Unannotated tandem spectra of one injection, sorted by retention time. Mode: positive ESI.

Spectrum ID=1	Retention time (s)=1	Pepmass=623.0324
M/Z	Intensity
623.0317	100
558.0148	22
541.0059	10
540.0040	73
478.9832	3
477.9857	27
475.9907	16
457.9789	5
455.9828	13
415.9671	9
413.9715	10
393.9646	15
351.9521	5
331.9456	7
289.9319	4

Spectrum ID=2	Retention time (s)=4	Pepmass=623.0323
M/Z	Intensity
623.0311	100
559.0199	4
558.0154	23
541.0071	9
540.0042	79
478.9864	4
477.9863	29
475.9905	17
457.9806	4
455.9835	15
415.9671	10
413.9695	13
393.9638	18
353.9481	5
351.9525	7
333.9388	4
331.9444	7
289.9315	5

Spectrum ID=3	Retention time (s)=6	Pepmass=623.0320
M/Z	Intensity
623.0314	100
558.0155	20
541.0079	8
540.0035	75
477.9851	27
475.9892	13
457.9766	3
455.9818	12
415.9658	10
413.9698	7
393.9642	13
351.9507	6
331.9448	10
289.9312	4

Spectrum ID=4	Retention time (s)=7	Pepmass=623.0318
M/Z	Intensity
623.0314	100
558.0156	25
541.0108	8
540.0038	78
477.9859	31
475.9902	18
457.9791	6
455.9828	14
415.9649	12
413.9704	9
393.9640	16
373.9552	4
353.9495	5
351.9524	8
331.9439	8
311.9366	4
289.9325	5

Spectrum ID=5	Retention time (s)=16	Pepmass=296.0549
M/Z	Intensity
296.0546	13
278.1090	10
260.0990	15
259.1162	17
242.0872	17
239.0288	10
236.9773	14
193.0814	9
184.0446	9
161.9751	26
154.0639	9
144.0435	16
136.0428	9
116.0471	38
104.0822	100
97.0009	9
86.0667	16
70.0364	16

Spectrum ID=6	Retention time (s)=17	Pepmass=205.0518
M/Z	Intensity
205.0515	10
188.0747	4
186.0597	3
158.0571	5
145.0294	4
144.0802	14
144.0458	4
138.0340	8
129.0556	6
126.0334	3
114.0287	5
96.0193	4
94.0377	4
86.0031	4
85.0013	100
84.0158	6
73.9934	5
70.0372	6

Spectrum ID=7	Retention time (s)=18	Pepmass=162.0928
M/Z	Intensity
162.0925	100
160.0814	2
105.0194	2
104.0173	5
103.0696	7
103.0136	73
102.0661	57
98.0338	9
97.0024	3
86.0039	3
85.0017	55
84.0168	3
69.0048	4
68.0212	3

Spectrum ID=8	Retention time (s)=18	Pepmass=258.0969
M/Z	Intensity
258.0963	5
185.0587	2
184.0551	45
166.0427	9
142.9898	2
126.0217	2
125.9806	2
125.0198	9
124.9769	75
124.0162	100
115.0139	1
105.0860	3
104.0820	51
98.9586	12
97.0019	2
86.0695	17
80.0211	2
78.0054	2

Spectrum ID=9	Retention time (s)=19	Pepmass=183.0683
M/Z	Intensity
147.0448	3
129.0364	4
118.8938	3
111.0210	13
104.0819	100
103.0093	2
99.0205	6
98.9578	6
97.9426	3
87.0176	5
86.0701	3
85.0012	24
84.0246	3
83.0221	29
81.0059	5
70.9830	3
69.0039	35
60.0521	3

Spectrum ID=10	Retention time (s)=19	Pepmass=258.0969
M/Z	Intensity
258.0979	5
185.0555	2
184.0550	29
166.0435	9
126.0206	1
125.9809	1
125.0191	9
124.9769	53
124.0162	100
105.0858	3
104.0824	38
98.9581	6
87.0727	1
86.0698	15
85.0008	3
80.0220	1
71.0454	2

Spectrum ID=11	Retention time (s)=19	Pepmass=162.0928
M/Z	Intensity
162.0930	100
114.0701	4
113.9407	6
104.0162	7
103.0141	36
102.0654	48
85.0020	36
84.0174	4
70.9829	5
69.0031	4

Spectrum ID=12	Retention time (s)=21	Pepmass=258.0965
M/Z	Intensity
185.0620	1
184.0552	22
166.0435	4
133.0248	2
130.0635	2
130.0247	2
125.0192	8
124.9773	38
124.0165	100
114.0292	1
112.0263	6
104.0814	29
98.9589	4
86.0698	12
85.0017	1
84.0527	3
84.0171	1
70.9831	1

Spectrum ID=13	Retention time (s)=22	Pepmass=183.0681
M/Z	Intensity
165.0322	4
137.0580	10
136.0533	54
123.0199	52
120.0300	13
119.0257	58
118.0412	9
111.0214	4
108.0247	4
107.0246	12
104.0834	5
98.9477	5
97.9423	8
95.0233	39
92.0311	17
91.0279	100
77.0104	5
69.0039	8

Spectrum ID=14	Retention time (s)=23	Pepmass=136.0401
M/Z	Intensity
136.0402	53
120.0160	7
119.0116	100
110.0100	7
107.0242	5
91.9974	17
91.0296	9

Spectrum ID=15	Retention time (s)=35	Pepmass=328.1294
M/Z	Intensity
310.1167	37
292.1052	94
265.1092	15
264.1095	100
246.0995	32
244.0818	15
178.0665	15
166.0678	17
162.0709	24
161.0471	21
156.0623	13
144.0600	22
143.0354	21
132.0584	64
131.0275	14
120.0569	67
112.0156	18
91.0275	18

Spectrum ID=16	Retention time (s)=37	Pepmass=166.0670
M/Z	Intensity
139.0977	2
121.0604	11
120.0575	100
107.0253	2
105.0196	4
104.0322	6
103.0289	70
95.0226	4
93.0439	5
91.0271	4
84.9331	14
79.0251	6
77.0117	9

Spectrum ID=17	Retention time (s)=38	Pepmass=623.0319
M/Z	Intensity
623.0323	100
558.0162	26
541.0071	11
540.0045	76
477.9853	26
475.9889	15
455.9839	15
415.9664	12
413.9700	14
393.9648	15
373.9557	4
353.9476	4
351.9538	5
331.9448	10
289.9306	5
287.9365	4
269.9266	4

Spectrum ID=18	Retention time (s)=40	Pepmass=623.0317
M/Z	Intensity
623.0317	100
558.0153	23
541.0075	10
540.0034	71
478.9822	3
477.9859	28
475.9893	15
457.9787	5
455.9836	13
415.9660	10
413.9713	7
393.9639	15
353.9493	4
351.9513	6
331.9436	9
289.9321	6
125.9685	3

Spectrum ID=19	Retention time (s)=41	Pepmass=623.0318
M/Z	Intensity
623.0320	100
558.0150	23
541.0071	7
540.0038	77
477.9855	27
475.9889	15
457.9774	5
455.9837	16
415.9646	11
413.9692	13
393.9643	16
351.9500	4
331.9440	7
289.9315	5

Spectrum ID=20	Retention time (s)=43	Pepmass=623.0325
M/Z	Intensity
623.0314	100
559.0165	4
558.0145	23
541.0092	10
540.0038	82
477.9854	34
475.9898	19
457.9782	5
455.9841	18
415.9670	13
413.9717	11
393.9634	16
351.9514	6
333.9407	4
331.9443	11
289.9316	6

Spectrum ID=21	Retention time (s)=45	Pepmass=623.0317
M/Z	Intensity
623.0314	100
559.0202	4
558.0142	25
541.0072	10
540.0053	79
478.9844	4
477.9853	27
475.9895	16
457.9753	4
455.9837	15
415.9677	10
413.9702	10
393.9622	16
353.9456	4
351.9517	7
331.9446	8
289.9327	5

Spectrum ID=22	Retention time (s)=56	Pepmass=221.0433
M/Z	Intensity
221.0437	21
194.9713	5
187.0743	11
186.0724	100
185.0644	66
169.0460	9
159.0594	15
108.0433	85
107.0355	25

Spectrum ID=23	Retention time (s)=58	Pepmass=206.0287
M/Z	Intensity
206.0309	4
179.0330	13
178.0311	86
161.0213	8
160.0195	37
146.0378	5
143.0560	6
133.0231	9
132.0582	7
132.0214	100
118.0434	8
117.0321	5
104.0239	6
84.9332	6
77.0102	5

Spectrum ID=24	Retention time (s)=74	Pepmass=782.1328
M/Z	Intensity
622.0311	20
161.0868	19
145.0629	4
144.0593	100

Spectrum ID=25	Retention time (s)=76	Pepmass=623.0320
M/Z	Intensity
623.0321	100
558.0153	24
541.0070	10
540.0038	78
477.9858	32
475.9891	15
455.9852	13
415.9664	10
413.9714	7
393.9638	16
353.9493	4
351.9513	7
331.9447	8

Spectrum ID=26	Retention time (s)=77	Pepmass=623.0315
M/Z	Intensity
623.0325	100
558.0153	26
541.0067	11
540.0048	77
478.9817	4
477.9850	28
475.9883	18
457.9814	5
455.9832	14
415.9674	9
413.9705	11
393.9630	18
351.9501	6
331.9461	8
289.9324	5

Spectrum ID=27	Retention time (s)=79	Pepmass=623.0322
M/Z	Intensity
623.0317	100
559.0131	4
558.0165	27
541.0048	9
540.0043	77
477.9848	29
475.9903	19
457.9770	4
455.9837	14
415.9673	12
413.9711	8
395.9607	5
393.9650	16
351.9522	6
331.9438	9
289.9303	7

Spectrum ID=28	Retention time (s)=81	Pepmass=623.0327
M/Z	Intensity
623.0317	100
558.0150	29
541.0073	9
540.0037	87
478.9823	5
477.9855	35
475.9901	18
457.9768	6
455.9838	14
415.9655	13
413.9709	10
395.9604	5
393.9641	19
353.9460	5
351.9522	8
331.9449	9
290.9166	4
289.9312	6

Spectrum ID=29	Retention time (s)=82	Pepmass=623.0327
M/Z	Intensity
623.0321	100
558.0150	22
541.0081	11
540.0042	76
477.9853	30
475.9897	18
457.9821	6
455.9829	15
415.9680	10
413.9719	10
393.9635	15
351.9520	7
331.9427	8

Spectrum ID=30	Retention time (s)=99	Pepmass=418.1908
M/Z	Intensity
418.1937	28
283.1703	4
282.1682	16
266.1443	3
265.1462	8
209.0832	5
208.0811	16
196.0649	3
195.0682	15
194.0640	100
138.0054	8
137.0015	62

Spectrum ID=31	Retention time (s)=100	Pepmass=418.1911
M/Z	Intensity
418.1906	28
401.1673	1
283.1711	3
282.1682	16
266.1462	2
265.1412	6
209.0852	2
208.0806	12
195.0671	11
194.0636	100
138.0057	4
137.0015	45
72.0521	1

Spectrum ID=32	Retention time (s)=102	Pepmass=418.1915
M/Z	Intensity
418.1906	27
283.1720	2
282.1693	15
266.1439	1
265.1432	7
208.0806	11
195.0676	11
194.0638	100
138.0055	3
137.0016	49
112.0868	1

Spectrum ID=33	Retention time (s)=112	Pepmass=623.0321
M/Z	Intensity
623.0317	100
558.0153	26
541.0076	8
540.0038	77
477.9853	30
475.9898	17
457.9756	5
455.9826	14
415.9673	12
413.9713	10
393.9625	13
353.9474	4
351.9529	7
331.9427	8
289.9320	5

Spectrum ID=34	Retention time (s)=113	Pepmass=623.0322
M/Z	Intensity
623.0313	100
559.0167	4
558.0157	27
541.0065	9
540.0032	76
477.9854	30
475.9909	16
457.9771	6
455.9831	16
415.9676	10
413.9713	10
393.9638	17
351.9508	6
331.9438	9
289.9334	4
269.9260	4

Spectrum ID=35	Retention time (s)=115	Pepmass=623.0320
M/Z	Intensity
623.0315	100
558.0145	26
541.0065	9
540.0037	82
477.9850	25
475.9897	13
457.9768	4
455.9819	16
415.9650	8
413.9714	11
393.9635	16
351.9526	5
331.9427	8
289.9323	5

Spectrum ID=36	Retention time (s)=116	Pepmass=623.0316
M/Z	Intensity
623.0319	100
558.0144	24
541.0071	9
540.0045	80
477.9868	31
475.9896	16
455.9825	14
415.9663	12
413.9699	12
393.9645	16
351.9521	6
331.9456	8
311.9381	4
289.9329	4

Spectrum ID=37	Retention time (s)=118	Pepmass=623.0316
M/Z	Intensity
623.0317	100
558.0150	28
541.0071	11
540.0044	78
477.9853	29
475.9912	17
457.9770	5
455.9818	15
415.9672	10
413.9696	9
393.9646	18
353.9484	4
351.9501	6
331.9438	9
290.9165	4
289.9329	5

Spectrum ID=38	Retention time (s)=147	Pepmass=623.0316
M/Z	Intensity
623.0311	100
558.0154	24
541.0055	10
540.0034	75
477.9853	28
475.9903	21
457.9774	4
455.9824	11
415.9659	10
413.9714	9
395.9585	3
393.9646	14
353.9468	4
351.9520	5
331.9435	8
289.9321	5

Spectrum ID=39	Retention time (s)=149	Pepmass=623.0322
M/Z	Intensity
623.0311	100
558.0167	26
541.0073	10
540.0042	81
478.9813	4
477.9857	31
475.9886	18
455.9824	15
415.9668	11
413.9707	12
393.9644	18
353.9484	4
351.9509	7
331.9447	9
289.9329	8
269.9253	4

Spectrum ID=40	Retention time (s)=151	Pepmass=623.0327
M/Z	Intensity
623.0326	100
558.0142	25
541.0093	9
540.0046	78
477.9853	29
475.9909	17
457.9791	4
455.9819	15
415.9653	12
413.9715	9
393.9628	17
351.9520	7
331.9428	9
291.9282	4
289.9305	7

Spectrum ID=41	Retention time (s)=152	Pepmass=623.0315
M/Z	Intensity
623.0318	100
558.0150	27
541.0076	11
540.0038	76
477.9855	27
475.9887	17
457.9784	4
455.9834	15
415.9669	12
413.9713	11
395.9582	4
393.9641	17
351.9536	7
333.9416	4
331.9445	9
291.9278	4
289.9329	5

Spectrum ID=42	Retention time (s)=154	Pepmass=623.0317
M/Z	Intensity
623.0318	100
558.0151	25
541.0075	8
540.0037	74
477.9859	28
475.9904	18
457.9774	4
455.9827	13
415.9672	10
413.9712	8
393.9643	16
351.9511	7
331.9452	8
320.1763	4
289.9332	4
269.9239	4

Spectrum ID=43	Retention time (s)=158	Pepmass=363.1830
M/Z	Intensity
346.2117	21
345.2078	93
327.1962	38
315.1962	28
300.1835	18
282.1734	15
247.1304	19
231.1426	20
230.1394	100
212.1270	56
195.0975	20
163.0924	25
145.0797	18
144.0588	12
132.0589	24
120.0579	16
116.0468	55
70.0375	19

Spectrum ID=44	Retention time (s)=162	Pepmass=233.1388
M/Z	Intensity
215.1261	25
169.0817	23
159.0966	24
159.0602	23
157.0806	38
155.0652	37
145.0798	100
145.0437	36
143.0636	46
142.0562	25
133.0426	26
131.0629	71
130.0550	24
129.0470	36
119.0621	48
117.0460	42
105.0447	62
91.0278	40

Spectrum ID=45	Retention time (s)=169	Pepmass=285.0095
M/Z	Intensity
235.0691	1
184.0556	1
181.0325	1
157.9854	4
156.9925	6
155.9912	99
131.9899	4
130.9994	1
129.9935	10
120.0332	2
111.0405	1
110.0353	7
109.0242	4
108.0199	100
94.0396	1
93.0251	4
92.0238	75
65.0097	2

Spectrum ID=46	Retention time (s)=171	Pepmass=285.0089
M/Z	Intensity
244.9012	4
156.9944	15
155.9907	100
129.9932	7
120.0318	6
110.0347	5
109.0240	12
108.0195	86
93.0283	6
92.0233	70
65.0072	9

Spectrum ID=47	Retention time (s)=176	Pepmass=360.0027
M/Z	Intensity
344.2297	26
343.2422	94
331.2398	38
327.2192	31
326.2082	46
308.2108	29
302.2012	26
285.1346	28
284.1957	26
263.1630	38
262.1667	100
246.1356	34
246.0701	32
209.0403	29
129.0504	29
114.0782	34

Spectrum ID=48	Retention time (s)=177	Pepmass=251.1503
M/Z	Intensity
187.1295	15
173.0766	8
157.0815	9
147.0939	11
145.0789	38
134.0823	10
133.0792	65
131.0631	24
121.0784	22
120.0673	15
119.0622	100
107.0611	17
105.0452	26
103.0294	11
95.0588	12
91.0282	21
81.0420	8
79.0258	9

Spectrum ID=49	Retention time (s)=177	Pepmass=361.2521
M/Z	Intensity
361.2513	100
343.2392	17
331.2443	6
326.2097	13
319.1401	10
298.2005	5
296.1997	8
262.1657	6
212.1302	7
200.1236	7
174.1070	5
173.0976	5
148.0894	5
133.0774	5
114.0795	36
107.0637	5
99.0229	7
70.0340	5

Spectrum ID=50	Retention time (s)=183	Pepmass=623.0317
M/Z	Intensity
623.0328	100
558.0158	26
541.0079	10
540.0044	77
478.9836	4
477.9865	29
475.9898	18
457.9786	5
455.9825	14
415.9652	11
413.9713	12
393.9633	19
353.9502	4
351.9526	7
331.9444	9
289.9327	4
269.9260	4

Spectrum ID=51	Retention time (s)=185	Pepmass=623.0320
M/Z	Intensity
623.0320	100
558.0148	23
541.0075	9
540.0035	80
477.9865	31
475.9892	18
457.9785	4
455.9825	15
415.9692	11
413.9701	8
395.9582	4
393.9644	17
351.9524	8
331.9436	7
289.9332	5
287.9371	4

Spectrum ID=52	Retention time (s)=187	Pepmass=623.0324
M/Z	Intensity
623.0324	100
558.0142	26
541.0057	8
540.0035	81
477.9842	33
475.9881	18
457.9764	6
455.9832	20
415.9657	12
413.9717	12
395.9613	4
393.9650	16
351.9497	6
331.9431	7
289.9315	4

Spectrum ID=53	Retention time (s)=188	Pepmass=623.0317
M/Z	Intensity
623.0324	100
558.0143	23
541.0034	9
540.0036	80
477.9865	25
475.9907	15
457.9800	5
455.9830	14
415.9669	9
413.9709	9
395.9588	4
393.9639	15
353.9473	5
351.9507	6
331.9443	8
329.9494	4
290.9160	4
289.9337	4

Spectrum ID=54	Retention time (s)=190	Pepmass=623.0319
M/Z	Intensity
623.0310	100
558.0152	23
541.0069	10
540.0036	74
477.9859	28
475.9885	15
457.9776	5
455.9821	15
415.9662	10
413.9698	10
393.9642	16
353.9455	3
351.9529	6
331.9441	8
289.9302	4
269.9243	5

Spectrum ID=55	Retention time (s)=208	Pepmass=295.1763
M/Z	Intensity
295.1769	100
293.1673	4
293.1193	4
234.0827	5
233.0825	11
223.0076	4
205.0802	8
204.0807	6
203.0701	13
155.0420	5
105.0083	8

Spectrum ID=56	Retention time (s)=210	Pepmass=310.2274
M/Z	Intensity
310.2269	37
294.2275	5
293.2203	14
292.2144	100
270.9044	4
264.2189	5
264.1804	6
208.1100	5
194.1333	8
192.1223	10
137.0368	4
133.0773	4
121.0782	5
109.0766	5
108.0570	4

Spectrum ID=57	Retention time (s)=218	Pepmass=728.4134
M/Z	Intensity
728.4135	100
726.3921	7
712.4265	3
710.4128	4
505.2990	5
504.2866	18
418.1902	8
417.1808	5
282.1669	8
237.1082	5
223.0915	4
194.0648	13

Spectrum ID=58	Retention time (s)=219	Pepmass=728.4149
M/Z	Intensity
728.4128	100
726.4042	13
711.4445	6
711.4008	7
710.4025	6
612.3326	6
592.3920	6
505.2944	12
504.2955	41
486.2810	9
418.1925	7
417.1854	14
303.1102	6
282.1709	32
265.1458	12
195.0660	9
194.0645	43
137.0029	6

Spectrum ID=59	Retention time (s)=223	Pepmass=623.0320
M/Z	Intensity
623.0311	100
558.0145	24
541.0071	9
540.0041	78
477.9852	30
475.9894	15
457.9775	5
455.9822	13
415.9658	9
413.9702	10
393.9640	14
373.9565	4
351.9498	6
331.9445	7
290.9154	4
289.9309	6

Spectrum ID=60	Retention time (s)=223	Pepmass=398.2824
M/Z	Intensity
398.2840	60
396.2655	5
380.2719	7
255.1654	11
254.1614	100
244.1443	4
223.1311	4
210.1296	5
198.1329	4
171.0985	4
156.9936	4
97.0374	4

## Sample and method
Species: Ramaria rubripermanens
Mass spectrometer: impact HD
Run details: setting: wild collected, mushroom festival, rural; material: mushroom fruiting body tissue; extract: methanol
Dataset: Mount Pisgah Mushrooms 2019 Samples
Accession: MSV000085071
